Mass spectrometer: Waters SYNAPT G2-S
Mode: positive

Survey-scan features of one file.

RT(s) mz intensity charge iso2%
497 179.070 1.8e3 - -
497 351.176 1.7e3 - -
497 156.077 1.2e3 - -
497 387.223 9.8e2 - -
497 129.066 8.4e2 - -
497 181.108 7.6e2 - -
497 253.075 6.8e2 - -
497 115.038 6.1e2 - -
497 103.039 5.0e2 - -
498 210.087 2.6e3 1 -
498 199.060 2.4e3 - -
498 217.070 1.8e3 - -
498 110.071 1.5e3 - -
498 687.201 8.0e2 - -
498 244.165 7.7e2 - -
498 203.054 7.2e2 - -
498 281.110 6.7e2 - -
498 180.076 6.6e2 - -
498 377.166 6.4e2 - -
498 275.133 5.3e2 - -
499 162.112 1.6e3 - -
499 180.102 7.3e2 - -
499 328.186 7.0e2 - -
499 164.081 6.7e2 - -
499 214.126 6.4e2 - -
499 297.084 6.1e2 - -
499 302.170 5.5e2 - -
500 455.116 1.2e3 - -
500 323.127 7.0e2 - -
500 233.113 5.3e2 - -
502 311.123 1.8e3 1 -
502 237.134 1.0e3 - -
502 491.079 8.6e2 - -
502 439.144 8.0e2 - -
502 166.086 7.8e2 - -
502 310.140 5.8e2 - -
502 298.097 4.6e2 - -
503 223.119 2.2e3 - -
503 384.151 2.0e3 - -
503 376.195 1.2e3 - -
503 163.060 7.7e2 - -
503 267.108 6.6e2 - -
503 333.163 5.8e2 - -
503 122.071 5.8e2 - -
504 329.062 1.0e3 - -
504 307.158 9.5e2 - -
504 258.143 6.1e2 - -
505 543.131 1.9e3 1 -
505 347.072 1.9e3 - -
505 376.123 1.0e3 - -
505 140.034 9.9e2 - -
505 134.044 8.2e2 - -
505 343.062 7.0e2 - -
505 177.067 6.2e2 - -
505 749.278 5.4e2 1 -
505 321.081 4.7e2 - -
506 355.073 1.8e3 - -
506 686.200 1.6e3 - -
506 527.156 1.5e3 1 -
506 473.178 1.4e3 - -
506 145.049 1.2e3 - -
506 482.150 1.2e3 1 -
506 323.159 1.1e3 - -
506 325.112 1.1e3 - -
506 240.086 9.4e2 - -
506 256.091 9.2e2 - -
506 122.024 7.0e2 - -
506 368.180 5.7e2 - -
506 158.056 5.4e2 - -
506 247.129 5.3e2 - -
507 270.064 1.4e3 - -
507 430.169 1.4e3 1 -
507 833.239 1.3e3 - -
507 127.039 9.8e2 - -
507 338.142 6.8e2 - -
507 432.117 6.0e2 - -
507 324.128 5.2e2 - -
507 611.188 4.8e2 - -
507 231.133 4.7e2 - -
508 684.201 2.5e3 - -
508 195.113 1.2e3 - -
508 296.160 6.2e2 - -
508 375.051 6.1e2 - -
508 292.139 5.8e2 - -
508 450.127 5.7e2 - -
508 100.039 5.5e2 - -
508 272.113 4.9e2 - -
509 304.152 1.6e3 - -
509 475.107 5.7e2 - -
509 227.090 5.3e2 - -
509 273.155 5.2e2 - -
509 258.146 5.0e2 - -
509 163.076 4.7e2 - -
510 313.139 2.4e3 1 -
510 114.066 9.2e2 - -
510 232.140 6.5e2 - -
510 584.265 5.2e2 - -
511 137.060 1.5e3 - -
511 178.950 9.3e2 - -
511 381.146 5.4e2 - -
512 144.065 2.0e3 - -
512 376.123 1.5e3 1 -
512 245.149 1.1e3 - -
512 320.170 1.1e3 - -
512 162.076 9.8e2 - -
512 397.052 9.1e2 - -
512 330.082 7.2e2 - -
512 154.050 5.6e2 - -
512 205.053 5.0e2 - -
513 473.178 2.6e3 - -
513 330.118 1.9e3 1 -
513 655.275 1.2e3 - -
513 334.338 1.2e3 - -
513 381.079 6.8e2 - -
513 459.475 6.6e2 - -
513 623.124 5.9e2 - -
513 313.114 5.9e2 - -
513 217.155 5.0e2 - -
514 749.280 1.3e3 1 -
514 232.118 1.2e3 - -
514 370.136 8.6e2 - -
514 154.086 6.6e2 - -
515 348.070 2.6e3 - -
515 329.047 1.5e3 - -
515 457.111 1.0e3 - -
515 136.062 8.9e2 - -
515 184.108 8.1e2 - -
515 204.086 7.4e2 - -
515 112.076 7.3e2 - -
515 349.171 4.8e2 - -
516 453.234 2.6e3 1 -
516 141.018 1.4e3 - -
516 187.144 8.3e2 - -
516 219.097 7.8e2 - -
516 353.071 5.2e2 - -
516 120.065 4.8e2 - -
518 375.053 2.5e3 - -
518 252.073 2.3e3 - -
518 315.129 1.9e3 - -
518 458.471 1.6e3 - -
518 834.238 1.4e3 1 -
518 329.145 1.2e3 - -
518 263.160 1.2e3 - -
518 443.129 7.7e2 - -
518 227.139 6.0e2 - -
518 306.112 5.0e2 - -
518 129.018 4.9e2 - -
518 224.092 4.8e2 - -
518 246.181 4.6e2 - -
519 227.064 1.1e3 - -
519 546.217 1.0e3 - -
519 243.134 7.7e2 - -
519 298.103 7.3e2 - -
519 187.071 5.8e2 - -
519 497.117 4.9e2 - -
519 481.142 4.6e2 - -
520 212.055 2.5e3 - -
520 130.050 1.5e3 - -
520 320.034 1.4e3 - -
520 235.020 9.2e2 - -
520 293.170 6.6e2 1 -
520 210.076 5.6e2 - -
520 240.088 5.0e2 - -
520 279.134 5.0e2 - -
521 246.097 1.2e3 - -
521 356.133 1.1e3 1 -
521 336.008 7.9e2 - -
521 239.138 6.4e2 - -
521 339.152 5.6e2 - -
521 625.294 4.9e2 - -
522 226.071 2.3e3 - -
522 279.155 2.0e3 1 -
522 237.160 1.1e3 - -
522 156.065 1.0e3 - -
522 243.097 9.9e2 - -
522 253.155 6.7e2 - -
522 483.247 5.5e2 - -
523 240.268 1.1e3 - -
523 215.139 1.1e3 - -
523 292.102 9.0e2 - -
523 242.102 8.4e2 - -
523 138.055 8.1e2 - -
523 396.212 6.2e2 - -
523 128.071 5.8e2 - -
523 280.095 5.3e2 - -
523 259.166 5.2e2 - -
523 162.055 5.2e2 - -
523 284.158 4.9e2 - -
524 474.177 2.2e3 1 -
524 342.118 1.9e3 - -
524 228.098 1.5e3 - -
524 338.087 1.0e3 1 -
524 268.300 6.9e2 - -
524 247.093 5.8e2 - -
524 256.117 5.7e2 - -
524 110.023 5.5e2 - -
525 343.123 2.3e3 1 -
525 368.181 9.0e2 - -
525 227.112 8.5e2 - -
525 280.101 7.3e2 - -
